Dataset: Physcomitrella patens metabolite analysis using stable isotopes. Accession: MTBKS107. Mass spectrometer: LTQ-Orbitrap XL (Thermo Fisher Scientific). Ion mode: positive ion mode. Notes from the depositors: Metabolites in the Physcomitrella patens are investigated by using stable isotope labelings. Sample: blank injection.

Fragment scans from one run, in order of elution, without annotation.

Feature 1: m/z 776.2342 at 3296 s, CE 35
mz = { 266.994,281.178,296.769,340.999,355.230,371.006,429.042,444.964,502.892,518.987,739.841,740.565,758.536,759.627 };
intensity = { 19,61,12,22,22,44,51,46,100,16,41,57,21,20 };

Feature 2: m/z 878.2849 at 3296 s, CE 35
mz = { 281.130,325.150,341.247,355.063,356.115,370.881,429.976,444.861,445.877,502.931,797.461,814.466,815.608,843.030 };
intensity = { 31,19,17,100,96,19,21,38,18,29,13,19,55,15 };

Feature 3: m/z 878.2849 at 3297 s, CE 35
mz = { 267.040,281.163,341.154,355.103,356.200,370.865,429.021,444.868,502.945,576.946,814.660,815.520,859.900,861.603 };
intensity = { 17,34,24,100,20,26,27,29,23,16,36,20,18,11 };

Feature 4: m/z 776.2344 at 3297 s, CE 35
mz = { 266.918,281.104,341.037,355.034,371.079,429.034,444.968,502.964,518.856,740.075,740.733,757.501,758.445,759.589 };
intensity = { 13,100,19,24,36,44,33,96,12,42,31,14,22,27 };

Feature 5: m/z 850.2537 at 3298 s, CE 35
mz = { 267.051,281.032,340.981,355.120,371.205,428.974,444.947,502.944,592.872,594.679,813.648,814.685,832.864,833.579 };
intensity = { 18,36,13,100,12,27,23,21,9,11,24,60,14,23 };

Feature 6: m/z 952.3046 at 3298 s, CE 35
mz = { 281.215,325.142,340.995,355.187,371.043,429.043,445.075,448.293,887.958,888.658,905.679,933.189,934.118,935.175 };
intensity = { 11,17,37,38,26,100,20,9,14,10,17,10,8,9 };

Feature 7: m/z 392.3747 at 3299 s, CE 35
mz = { 133.123,151.019,195.126,196.168,328.920,346.151,346.904,360.933,374.335 };
intensity = { 6,100,27,14,2,4,13,2,3 };

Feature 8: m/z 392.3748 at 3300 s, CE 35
mz = { 133.114,149.089,151.170,195.129,196.215,346.821 };
intensity = { 4,4,44,100,8,7 };

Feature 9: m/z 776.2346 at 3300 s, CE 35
mz = { 249.087,281.174,341.162,355.124,371.028,429.047,445.067,502.311,502.989,518.671,739.871,740.662,757.465,759.416 };
intensity = { 14,100,29,35,34,54,29,14,88,15,18,80,24,36 };

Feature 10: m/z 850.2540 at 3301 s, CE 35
mz = { 266.987,281.144,341.216,355.046,371.022,429.219,444.964,502.715,595.435,813.471,814.492,831.402,832.728,833.724 };
intensity = { 19,35,17,100,40,30,30,14,10,18,80,10,15,38 };

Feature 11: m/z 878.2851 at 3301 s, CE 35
mz = { 267.131,281.113,341.044,355.097,370.889,429.048,444.953,502.883,519.128,578.536,604.396,814.360,859.552,861.023 };
intensity = { 19,43,20,100,26,15,16,23,10,12,10,47,16,14 };

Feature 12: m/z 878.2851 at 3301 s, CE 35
mz = { 281.140,282.031,325.169,341.055,355.064,356.164,371.088,429.244,445.216,446.059,797.225,814.198,815.297,861.897 };
intensity = { 44,16,18,29,100,41,24,24,40,20,24,16,65,17 };

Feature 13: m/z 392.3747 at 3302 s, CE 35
mz = { 133.090,149.104,151.065,195.123,196.213,346.912 };
intensity = { 5,5,58,100,8,9 };

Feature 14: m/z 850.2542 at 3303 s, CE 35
mz = { 281.067,355.090,371.059,429.006,444.859,502.817,518.490,576.080,595.144,814.087,814.743,831.434,832.603,833.468 };
intensity = { 28,100,23,16,19,29,9,9,7,14,43,11,10,24 };

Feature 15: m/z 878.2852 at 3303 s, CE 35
mz = { 267.041,281.086,325.174,340.886,355.192,371.002,428.958,445.103,502.998,578.559,803.331,814.206,814.850,860.450 };
intensity = { 23,28,16,22,100,38,45,34,41,32,17,21,24,17 };

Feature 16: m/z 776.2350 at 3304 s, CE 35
mz = { 267.097,281.169,296.984,340.955,355.204,371.091,429.064,445.018,502.992,518.874,739.920,740.742,757.439,759.200 };
intensity = { 21,100,16,23,31,45,59,37,87,17,47,61,20,35 };

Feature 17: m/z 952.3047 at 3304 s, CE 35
mz = { 267.165,281.087,325.115,341.194,355.115,371.014,429.072,445.054,617.670,705.159,806.596,877.750,888.614,935.781 };
intensity = { 14,17,23,38,42,44,100,18,9,9,9,11,28,10 };

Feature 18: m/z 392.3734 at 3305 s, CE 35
mz = { 133.133,149.037,151.125,152.156,167.046,195.102,196.082,279.080,346.288,346.957,374.366 };
intensity = { 6,8,75,3,2,100,8,2,2,11,2 };

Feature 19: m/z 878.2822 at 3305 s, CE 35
mz = { 281.083,340.988,355.070,371.084,429.028,444.914,518.777,578.657,796.196,813.988,814.657,815.327,859.357,860.369 };
intensity = { 56,29,100,34,35,27,16,18,10,30,28,10,12,24 };

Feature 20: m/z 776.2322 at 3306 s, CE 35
mz = { 267.201,281.115,341.219,355.234,370.973,429.054,444.956,502.856,518.712,739.220,740.451,757.620,758.723,759.498 };
intensity = { 31,84,19,32,36,38,32,100,26,9,71,19,10,45 };

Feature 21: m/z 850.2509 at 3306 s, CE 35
mz = { 266.997,281.096,341.062,355.192,370.827,428.878,444.965,503.325,789.535,813.726,814.470,831.485,833.289,834.351 };
intensity = { 23,19,12,100,15,17,33,15,11,23,57,15,26,10 };

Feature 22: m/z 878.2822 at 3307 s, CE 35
mz = { 281.086,341.139,355.073,356.075,371.102,372.238,429.041,444.976,446.084,502.613,814.543,815.474,834.319,861.079 };
intensity = { 32,12,100,32,27,14,22,30,14,16,23,38,12,28 };

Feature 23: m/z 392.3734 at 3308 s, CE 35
mz = { 133.113,149.059,151.060,152.195,177.124,195.081,196.104,278.947,345.968,346.890,373.203,374.295,375.132 };
intensity = { 5,6,82,3,2,100,7,3,3,14,2,3,2 };

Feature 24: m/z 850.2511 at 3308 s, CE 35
mz = { 267.027,281.237,341.103,355.059,370.885,429.210,445.119,502.968,576.570,814.332,815.013,831.825,832.917,833.664 };
intensity = { 14,23,20,100,14,11,12,13,10,59,14,13,12,14 };

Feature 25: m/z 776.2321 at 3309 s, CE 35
mz = { 267.149,281.154,296.898,341.063,355.141,371.109,428.967,445.125,502.384,503.030,521.255,740.002,740.694,757.567 };
intensity = { 16,100,22,27,33,40,76,20,13,86,12,51,68,15 };

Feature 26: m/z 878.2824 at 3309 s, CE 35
mz = { 267.177,281.091,325.190,341.085,355.155,371.027,429.130,444.901,503.010,576.661,803.064,814.511,831.949,859.668 };
intensity = { 16,27,12,19,100,18,23,23,20,11,8,34,9,10 };

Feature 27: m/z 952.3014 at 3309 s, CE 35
mz = { 281.182,325.132,341.088,355.106,371.156,429.002,444.695,747.455,777.452,888.721,907.860,919.328,935.262,936.053 };
intensity = { 12,19,48,69,22,100,27,14,11,13,13,11,11,12 };

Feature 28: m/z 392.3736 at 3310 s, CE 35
mz = { 133.142,149.096,151.092,152.118,195.131,196.169,279.039,346.296,346.967,375.193 };
intensity = { 5,7,63,3,100,7,2,2,11,3 };

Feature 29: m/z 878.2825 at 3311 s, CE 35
mz = { 266.982,281.055,341.119,355.068,371.076,444.919,502.949,578.001,590.080,803.531,814.080,814.794,817.870,859.401 };
intensity = { 15,32,22,100,19,15,19,13,10,13,31,30,9,24 };

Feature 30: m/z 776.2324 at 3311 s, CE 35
mz = { 266.962,281.165,341.006,355.135,370.961,429.065,444.900,502.763,519.235,712.388,740.010,740.633,757.975,759.177 };
intensity = { 22,77,20,15,52,53,40,100,11,9,38,61,11,40 };
